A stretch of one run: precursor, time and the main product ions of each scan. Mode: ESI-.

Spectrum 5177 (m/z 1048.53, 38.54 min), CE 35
Product m/z,RA
1002.22,100

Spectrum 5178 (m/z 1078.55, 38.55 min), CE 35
Product m/z,RA
917.32,2
1031.67,6
1032.29,100

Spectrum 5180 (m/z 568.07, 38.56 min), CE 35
Product m/z,RA
206.97,21
218.96,4
304.09,20
322.81,2
324.87,3
347.89,100
348.90,4
432.84,2
498.93,3
500.79,12
508.64,3
521.31,5
522.22,9
523.20,2
536.11,7
549.01,2
550.62,4

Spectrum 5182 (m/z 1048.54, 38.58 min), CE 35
Product m/z,RA
1002.26,100

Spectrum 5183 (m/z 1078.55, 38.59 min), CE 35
Product m/z,RA
1032.22,100

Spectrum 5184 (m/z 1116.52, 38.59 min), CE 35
Product m/z,RA
1024.29,2
1069.71,10
1070.32,100

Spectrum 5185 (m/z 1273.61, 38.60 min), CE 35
Product m/z,RA
599.77,17
659.29,14
766.22,17
784.32,11
900.47,23
931.50,16
947.43,27
948.50,12
995.29,20
1002.14,19
1050.98,14
1052.78,18
1084.38,19
1109.87,24
1110.79,29
1173.52,24
1183.99,11
1196.08,28
1197.51,53
1214.13,14
1225.39,39
1226.15,100
1235.05,38
1236.76,35
1241.33,19
1251.43,54
1252.96,22
1256.71,11

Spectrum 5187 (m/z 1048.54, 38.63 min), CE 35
Product m/z,RA
1002.27,100

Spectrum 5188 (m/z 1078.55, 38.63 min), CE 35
Product m/z,RA
1031.73,18
1032.39,100

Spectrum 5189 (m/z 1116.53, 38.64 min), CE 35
Product m/z,RA
1024.15,2
1070.22,100

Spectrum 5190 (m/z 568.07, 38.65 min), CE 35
Product m/z,RA
207.09,17
219.00,5
304.16,17
324.86,5
347.23,9
347.89,100
348.89,3
483.22,2
498.78,2
500.74,11
508.94,8
510.10,3
520.77,7
521.84,5
522.93,4
524.62,2
536.13,2
550.51,2

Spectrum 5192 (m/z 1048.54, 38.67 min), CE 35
Product m/z,RA
1002.26,100

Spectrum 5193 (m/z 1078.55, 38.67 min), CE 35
Product m/z,RA
1032.21,100

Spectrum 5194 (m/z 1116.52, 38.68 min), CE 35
Product m/z,RA
1002.34,3
1070.16,100

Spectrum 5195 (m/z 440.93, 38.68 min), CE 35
Product m/z,RA
160.94,7
162.95,7
218.85,100
219.88,17
220.97,77
222.04,4
286.77,16
287.87,2
288.90,8
303.89,3
356.80,3
371.04,3
371.78,4
372.69,19
373.68,4
393.68,4
394.88,9
395.78,6
396.75,8
397.83,5

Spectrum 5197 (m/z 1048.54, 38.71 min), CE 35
Product m/z,RA
1002.24,100

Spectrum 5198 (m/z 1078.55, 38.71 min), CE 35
Product m/z,RA
1032.25,100

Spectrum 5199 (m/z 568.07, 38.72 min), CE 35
Product m/z,RA
206.97,19
218.82,4
304.06,18
324.83,3
347.79,100
499.14,3
500.89,8
508.97,2
521.02,5
521.96,5
523.05,3
524.67,3
550.12,4

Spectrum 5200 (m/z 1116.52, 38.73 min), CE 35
Product m/z,RA
1070.18,100

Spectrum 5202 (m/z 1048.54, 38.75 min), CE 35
Product m/z,RA
668.07,4
709.95,6
1002.22,100

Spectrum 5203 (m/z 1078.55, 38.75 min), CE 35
Product m/z,RA
1030.40,2
1031.72,10
1032.33,100

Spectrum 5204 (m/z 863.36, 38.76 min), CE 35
Product m/z,RA
304.99,2
492.90,2
714.81,5
798.83,5
816.98,100

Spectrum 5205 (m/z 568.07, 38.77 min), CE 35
Product m/z,RA
207.08,20
218.96,4
304.08,15
322.93,2
324.84,3
347.83,100
348.73,3
432.85,2
498.67,5
500.02,3
500.76,11
508.78,4
510.94,2
520.79,2
521.86,5
523.02,2
525.14,3
549.99,3

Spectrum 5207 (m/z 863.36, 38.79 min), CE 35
Product m/z,RA
304.98,2
492.95,4
502.67,2
798.79,5
816.94,100

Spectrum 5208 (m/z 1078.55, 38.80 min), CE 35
Product m/z,RA
1032.19,100

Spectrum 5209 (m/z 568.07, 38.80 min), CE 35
Product m/z,RA
206.99,18
218.97,4
304.11,18
323.06,4
347.77,100
348.82,3
498.70,5
500.84,9
508.61,3
510.83,2
519.73,3
521.14,5
521.99,4
523.00,3
524.07,3
525.07,3

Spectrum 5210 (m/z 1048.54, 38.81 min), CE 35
Product m/z,RA
506.92,4
524.52,2
525.13,3
625.69,2
668.02,18
710.05,23
727.96,3
884.39,4
914.47,2
1002.25,100
1003.23,3

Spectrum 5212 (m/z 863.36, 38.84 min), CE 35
Product m/z,RA
492.81,2
714.85,3
798.74,4
816.98,100

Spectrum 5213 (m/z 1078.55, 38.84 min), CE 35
Product m/z,RA
1030.30,2
1032.26,100

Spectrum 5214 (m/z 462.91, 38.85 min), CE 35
Product m/z,RA
218.86,8
220.83,5
286.84,3
403.76,13
404.78,100
405.90,12
415.88,5
416.87,3

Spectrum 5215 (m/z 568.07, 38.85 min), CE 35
Product m/z,RA
206.90,15
218.84,3
304.04,22
322.87,3
324.74,3
347.89,100
348.95,6
499.23,3
500.86,13
510.81,4
520.94,5
521.93,6
522.86,7
524.92,5
544.79,2

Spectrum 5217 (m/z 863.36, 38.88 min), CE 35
Product m/z,RA
484.82,2
502.93,2
714.67,6
798.92,7
816.94,100

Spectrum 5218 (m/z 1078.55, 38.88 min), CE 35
Product m/z,RA
1030.18,2
1031.73,15
1032.39,100

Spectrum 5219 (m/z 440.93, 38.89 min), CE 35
Product m/z,RA
160.93,12
162.79,12
218.90,100
219.89,13
220.85,97
221.89,4
286.88,13
288.21,3
289.02,6
303.88,3
305.92,3
339.00,2
371.03,2
372.09,6
372.92,21
373.72,4
394.09,2
395.02,8
395.92,6
396.80,5
422.83,5

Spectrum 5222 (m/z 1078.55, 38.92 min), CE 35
Product m/z,RA
1031.62,9
1032.25,100

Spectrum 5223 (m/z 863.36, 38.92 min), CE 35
Product m/z,RA
502.85,3
639.05,4
714.76,5
795.48,2
798.59,4
815.16,6
816.97,100
817.94,3
830.61,2
832.29,2

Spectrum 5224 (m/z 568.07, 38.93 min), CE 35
Product m/z,RA
207.05,18
218.98,4
304.26,12
322.85,2
347.79,100
348.89,4
500.13,2
500.90,8
508.84,4
520.55,6
521.15,4
521.95,3
522.71,5
524.56,5

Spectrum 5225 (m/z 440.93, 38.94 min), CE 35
Product m/z,RA
160.96,11
162.21,3
162.90,11
218.84,100
219.90,17
220.80,84
221.93,4
286.89,10
287.90,2
288.98,6
371.85,4
372.83,16
373.92,6
394.81,4
396.17,2
396.87,3

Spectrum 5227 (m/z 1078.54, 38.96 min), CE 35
Product m/z,RA
1013.73,2
1030.19,2
1032.23,100

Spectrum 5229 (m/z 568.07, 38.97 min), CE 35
Product m/z,RA
206.98,24
218.86,4
267.32,2
304.07,20
324.77,4
347.79,100
348.92,5
430.63,3
432.59,3
499.96,3
500.90,6
508.89,3
509.78,2
511.04,4
521.21,7
522.07,11
523.05,5
524.69,4
536.06,3
548.34,2

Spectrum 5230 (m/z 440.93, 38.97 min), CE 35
Product m/z,RA
161.01,13
162.93,10
218.88,100
220.10,22
220.89,91
221.91,5
286.90,13
288.91,11
290.05,2
303.72,2
304.87,6
370.94,4
371.90,6
372.76,25
394.80,4
395.98,3
396.75,5
397.77,3
422.90,2

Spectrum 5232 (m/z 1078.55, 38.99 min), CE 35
Product m/z,RA
1030.23,2
1032.27,100

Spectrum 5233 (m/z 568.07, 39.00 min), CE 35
Product m/z,RA
206.96,19
304.16,13
322.69,4
347.78,100
432.49,4
498.68,7
499.63,3
500.91,11
510.76,3
520.87,5
521.76,7
522.98,6
524.06,4
534.14,3

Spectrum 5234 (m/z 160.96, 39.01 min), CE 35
Product m/z,RA
84.89,8
85.89,1
88.87,7
92.86,6
100.73,3
112.98,24
113.98,1
114.80,4
115.90,3
116.86,15
124.97,47
126.04,4
126.88,3
128.96,5
130.99,16
132.21,3
132.94,6
140.75,1
142.91,6
160.88,100

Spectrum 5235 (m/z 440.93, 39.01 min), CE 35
Product m/z,RA
160.88,9
162.95,6
218.85,100
219.91,15
220.85,84
221.92,5
242.19,2
286.93,16
288.95,6
356.73,3
370.57,2
371.78,4
372.80,20
373.95,3
380.09,2
393.03,2
394.04,2
394.82,5
395.82,4
396.94,7
398.01,3

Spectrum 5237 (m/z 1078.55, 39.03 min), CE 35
Product m/z,RA
1030.21,2
1032.27,100

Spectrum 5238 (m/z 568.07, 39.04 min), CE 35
Product m/z,RA
207.04,19
218.99,3
304.09,11
322.81,3
324.82,2
347.87,100
348.82,5
498.46,3
500.05,3
500.87,11
520.61,4
521.66,5
522.77,6
534.50,3

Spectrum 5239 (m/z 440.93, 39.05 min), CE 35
Product m/z,RA
160.94,9
162.97,5
218.79,100
219.85,18
220.91,84
221.90,2
286.45,2
287.06,7
289.03,6
305.05,4
371.38,2
372.77,17
373.89,7
394.04,5
394.95,6
395.65,2
396.67,7

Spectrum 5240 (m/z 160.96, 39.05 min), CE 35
Product m/z,RA
81.22,3
88.96,6
92.95,3
100.97,3
112.90,14
116.70,9
119.23,4
124.98,68
126.81,5
130.88,9
131.88,4
133.03,5
141.99,11
142.97,17
145.17,4
160.88,100

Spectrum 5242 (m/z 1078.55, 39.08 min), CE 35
Product m/z,RA
1030.32,4
1032.22,100

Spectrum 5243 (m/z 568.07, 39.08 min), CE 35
Product m/z,RA
207.07,18
218.89,5
304.09,18
324.97,2
347.83,100
348.70,4
500.86,9
510.78,3
520.79,6
521.68,6
524.00,2
524.68,4
534.12,2
549.15,3

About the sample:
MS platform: Thermo Scientific LTQ FT
Accession: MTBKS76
